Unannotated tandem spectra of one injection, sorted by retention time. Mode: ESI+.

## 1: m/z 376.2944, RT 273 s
strong (>30%): 359.3164 341.3166 341.2936 256.9588 341.2229
medium (5-30%): 267.2719 356.2440 341.2589 225.9373 123.1125 95.0906 359.2692 71.0892
weak (<5%): 81.0699

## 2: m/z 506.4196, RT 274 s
strong (>30%): 506.4235 489.2160 377.0915 88.1130 433.1552 321.0306
medium (5-30%): 147.0199 386.3201 489.3116
weak (<5%): 175.0121 471.2147 116.1431 335.1635 321.1176 227.1971

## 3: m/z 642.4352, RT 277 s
strong (>30%): 625.3206 625.4106 642.4359
medium (5-30%): 505.3523 385.2947 569.2590 487.3347 512.1954 513.1951 119.0868
weak (<5%): 568.2631 239.2375 568.2431 624.2999 456.1167

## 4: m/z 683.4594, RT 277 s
strong (>30%): 623.3162
medium (5-30%): 567.2521 622.3074 511.1900 510.1885 566.2500
weak (<5%): 509.1807 621.3115 454.1277 336.1797 455.1286

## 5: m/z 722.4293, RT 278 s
strong (>30%): 722.4265 621.3105
medium (5-30%): 102.1288
weak (<5%): 509.1837 565.2430 101.1077

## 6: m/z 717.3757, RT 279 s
strong (>30%): 717.3792 184.0734
medium (5-30%): 97.0771
weak (<5%): 659.2748 621.3016 681.5249 643.2825

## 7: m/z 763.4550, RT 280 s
strong (>30%): 143.1543 763.4498 703.2971
medium (5-30%): 143.1173 643.2905 721.3120 621.3028
weak (<5%): 722.2631 184.0738 142.1335 704.3052

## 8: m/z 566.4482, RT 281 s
strong (>30%): 566.4545 510.1868
medium (5-30%): 454.1285 509.1830 223.0530 453.1228
weak (<5%): 280.1207 224.0547 336.1815 279.1139 104.1081 272.2098 335.1765 398.0669 271.2059 184.0735 397.0627 216.1470 215.1431 241.0605

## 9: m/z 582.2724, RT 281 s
strong (>30%): 565.2477
medium (5-30%): 509.1901 431.3382 582.2704 413.3285 565.4068 279.1163
weak (<5%): 335.1751 223.0476 241.0680 453.1207 129.0575 223.0618

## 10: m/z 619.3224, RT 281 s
strong (>30%): 509.1872
medium (5-30%): 431.1438 602.4406 584.3665

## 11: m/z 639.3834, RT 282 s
strong (>30%): 622.3124 566.2502
medium (5-30%): 510.1884 509.1850 565.2486 336.1817 454.1270 335.1780 453.1228 621.3101 279.1154 272.2099 280.1184 223.0524 271.2066
weak (<5%): 623.9490 224.0560 624.3245 623.7524 623.3567 620.3317 215.1438 398.0648 397.0613 216.1472

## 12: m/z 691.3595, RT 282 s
strong (>30%): 691.3595
medium (5-30%): 71.0619 184.0719
weak (<5%): 413.2611 301.1410 413.2815 640.7948 124.9983 263.1469

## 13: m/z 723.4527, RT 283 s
strong (>30%): 622.3132
medium (5-30%): 102.1286 621.3076 566.2521 103.1318 510.1859
weak (<5%): 509.1870 103.0873 565.2448

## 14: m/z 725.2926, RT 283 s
strong (>30%): 643.2911 725.2875
medium (5-30%): 624.3253 684.2334 623.3177
weak (<5%): 102.1279 622.3125 184.0730 622.3333

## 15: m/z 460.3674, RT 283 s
strong (>30%): 460.3626 383.3164 159.0654
weak (<5%): 348.1786 443.3326 282.2576 265.2427 425.3771 443.2754 443.3950 443.3174 151.1485 443.4173 443.4530 442.3480 442.3925 425.3971 267.2609 217.2007 313.2820

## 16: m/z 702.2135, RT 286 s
strong (>30%): 702.2125 644.2921 371.1000 429.0891
medium (5-30%): 355.0695 445.1199 643.2907 184.0725 341.0201 281.0530 667.1813 223.0629 297.0815 266.9995
weak (<5%): 315.0901 207.0308 651.1483 642.2648 463.1339 685.1876 519.1342 147.0662 185.0803 415.0313

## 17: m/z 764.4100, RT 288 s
strong (>30%): 579.5352 143.1539 282.2760 621.2986 621.3270
medium (5-30%): 385.2697 143.1180 565.2538 144.1116 391.2942 746.5054 144.1551 643.2757 663.3278 704.3062 467.2980 184.0695 644.2978 704.4486 385.2885
weak (<5%): 509.1843 747.2267 729.5730 722.5106 704.4113 622.4147 271.2102 149.0221

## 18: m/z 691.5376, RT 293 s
strong (>30%): 413.2667 691.5396 301.1418
medium (5-30%): 184.0730

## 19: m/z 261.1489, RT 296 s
strong (>30%): 98.9760 140.0033 160.0039 160.0379
medium (5-30%): 201.0554 99.9807 158.9971 158.9331 141.0050 226.1956
weak (<5%): 159.0390

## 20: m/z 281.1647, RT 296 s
strong (>30%): 151.0277 150.0256 149.0224
medium (5-30%): 281.1636 207.0896 206.0888 121.0277
weak (<5%): 122.0328 205.0848 123.0342

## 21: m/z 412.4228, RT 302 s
strong (>30%): 395.3886
medium (5-30%): 59.0636 395.3458 88.1106 119.0832 395.1054 156.1351
weak (<5%): 123.1174 382.7623 83.0884

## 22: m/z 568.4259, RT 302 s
strong (>30%): 551.4922 533.4445 476.3625 551.4558 145.1062 297.2448
medium (5-30%): 187.1417 533.4698 149.0947

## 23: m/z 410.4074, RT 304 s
strong (>30%): 410.4124 393.2937 149.0236 150.0265
medium (5-30%): 151.0262 132.1343 59.0630 392.3412 167.0359 281.1622 393.3674 392.2447 390.2793 350.2982
weak (<5%): 88.1123 107.0846 393.3819 380.2742 350.7593 57.0724 135.1147 357.1949

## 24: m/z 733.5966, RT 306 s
strong (>30%): 675.5433
medium (5-30%): 184.0726 733.5961

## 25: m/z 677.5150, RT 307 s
strong (>30%): 184.0732 185.0762
medium (5-30%): 186.0772 659.5397
weak (<5%): 124.9997

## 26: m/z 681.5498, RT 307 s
strong (>30%): 681.5535
medium (5-30%): 622.4768 498.4857 621.3071
weak (<5%): 509.1875 565.2640 468.4644 664.4473 492.4736 279.1212 474.4853 271.2052

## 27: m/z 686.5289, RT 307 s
strong (>30%): 675.5443 391.2853 686.5271 184.0715 279.1594
medium (5-30%): 149.0227 514.4628 638.4651 205.0857 167.0329 492.4772 676.5584 408.3322
weak (<5%): 656.9929 638.4303 639.4628 645.2842 676.5388 515.4685 638.4434 474.4735 113.1318 146.9762

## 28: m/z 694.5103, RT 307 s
strong (>30%): 694.5174 579.5342
medium (5-30%): 474.4698
weak (<5%): 492.4838 664.9850 475.4858 654.4436 280.2667 654.4148 665.5011 493.4917 416.2735 610.4062 448.7749 492.4563 407.2638 184.0731 346.0029

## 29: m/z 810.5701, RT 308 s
strong (>30%): 752.5276
medium (5-30%): 184.0741
weak (<5%): 750.4816 638.4757 550.4827 774.5025 792.5866

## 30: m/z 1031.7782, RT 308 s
strong (>30%): 1031.7888
medium (5-30%): 694.5249 697.5254
weak (<5%): 695.0352 786.0396 698.5168 675.5362 911.4745 698.5466 694.4932 638.4597

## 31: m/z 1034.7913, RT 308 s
strong (>30%): 697.5309 1034.7937
medium (5-30%): 698.5350 638.4481 514.4579 644.2807
weak (<5%): 643.2928 639.4568 1004.5621 413.2531

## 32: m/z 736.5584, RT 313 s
strong (>30%): 678.5107
medium (5-30%): 736.5611 184.0726
weak (<5%): 664.4828 723.5468 540.4747 734.2078

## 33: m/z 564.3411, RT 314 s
strong (>30%): 564.3475 219.1745 346.1770
medium (5-30%): 260.1648
weak (<5%): 85.0302 353.7814 203.1525 546.5223 546.9250 547.3278 529.4504 413.3344 276.2243 119.0842 203.1431

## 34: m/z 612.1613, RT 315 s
strong (>30%): 612.1637 281.0517 355.0699 297.0808 223.0647
medium (5-30%): 595.1466 207.0319 299.0675 595.1218 266.9970 371.1053 373.0750
weak (<5%): 373.0959 487.0647 577.5020 355.0370 265.0230

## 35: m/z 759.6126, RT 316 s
strong (>30%): 701.5591
medium (5-30%): 184.0728 759.6108

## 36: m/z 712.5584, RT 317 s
strong (>30%): 701.5601 184.0747
medium (5-30%): 664.4736 702.5599 540.4899 665.4866 59.0630 540.4694
weak (<5%): 653.4619 653.4827 695.5112 529.4599 683.0107 653.4368 528.4897 518.4930 710.2128

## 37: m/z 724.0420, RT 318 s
strong (>30%): 665.4714 664.4684 540.4760 541.4794
medium (5-30%): 724.0368
weak (<5%): 146.9810 501.4837 500.4819

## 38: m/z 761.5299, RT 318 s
strong (>30%): 703.5666
medium (5-30%): 723.5452 184.0743 702.5536 702.5751 664.4786
weak (<5%): 185.0766 620.5049 219.1729 731.5211 724.5648 540.4821

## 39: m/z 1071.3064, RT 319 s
strong (>30%): 1071.3141
weak (<5%): 723.5537 518.5130 691.5154 721.0249 690.9885 863.5375 721.0109 721.0491 691.4809 723.5186 721.5324 721.5552 720.5092

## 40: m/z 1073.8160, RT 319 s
strong (>30%): 723.5412 1073.8284
medium (5-30%): 724.5505 664.4698
weak (<5%): 540.4839 541.4764 540.4665

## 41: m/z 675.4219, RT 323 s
strong (>30%): 675.4233
medium (5-30%): 184.0718
weak (<5%): 125.0013 657.5311

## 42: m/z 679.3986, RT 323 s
strong (>30%): 184.0717 185.0749
medium (5-30%): 59.0617 186.0759 621.3373
weak (<5%): 677.1875 621.3668

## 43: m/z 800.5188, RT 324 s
strong (>30%): 800.5272
medium (5-30%): 741.4470 617.4549
weak (<5%): 184.0722 595.4732 742.5277

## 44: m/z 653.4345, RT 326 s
strong (>30%): 119.0850 529.4692
medium (5-30%): 301.1493 636.4204 528.4617 59.0651 529.5297 385.3547 595.4719 533.3447 516.4879 174.1268 595.4943 181.1288

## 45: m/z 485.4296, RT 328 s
strong (>30%): 485.4271
medium (5-30%): 59.0613 450.2727
weak (<5%): 301.1303 88.1117

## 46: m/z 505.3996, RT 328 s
strong (>30%): 505.4067
medium (5-30%): 59.0616

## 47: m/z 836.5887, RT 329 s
strong (>30%): 778.5334
medium (5-30%): 836.5905 184.0746
weak (<5%): 776.5076

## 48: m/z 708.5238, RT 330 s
strong (>30%): 88.1120 184.0746 506.5024 488.4896 429.2402 691.4103 691.5290
medium (5-30%): 691.4362

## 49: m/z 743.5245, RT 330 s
strong (>30%): 684.4885 560.4979 184.0723
medium (5-30%): 711.5345 185.0776 528.4663
weak (<5%): 683.4466

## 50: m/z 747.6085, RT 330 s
strong (>30%): 747.6014 689.5563 184.0720
weak (<5%): 729.5795 741.5657

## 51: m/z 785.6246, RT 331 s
strong (>30%): 727.5733 184.0726
medium (5-30%): 219.1744 768.5598 310.3152 220.1778 711.5344 361.2714
weak (<5%): 777.5222 726.4673 767.5414 755.0008 496.3572 756.0064 725.5422

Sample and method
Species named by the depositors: Homo sapiens
Run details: neuropathy: Neuropathy; clinical group: Diabetic; method: reversed-phase LC-MS QTOF positive mode
Data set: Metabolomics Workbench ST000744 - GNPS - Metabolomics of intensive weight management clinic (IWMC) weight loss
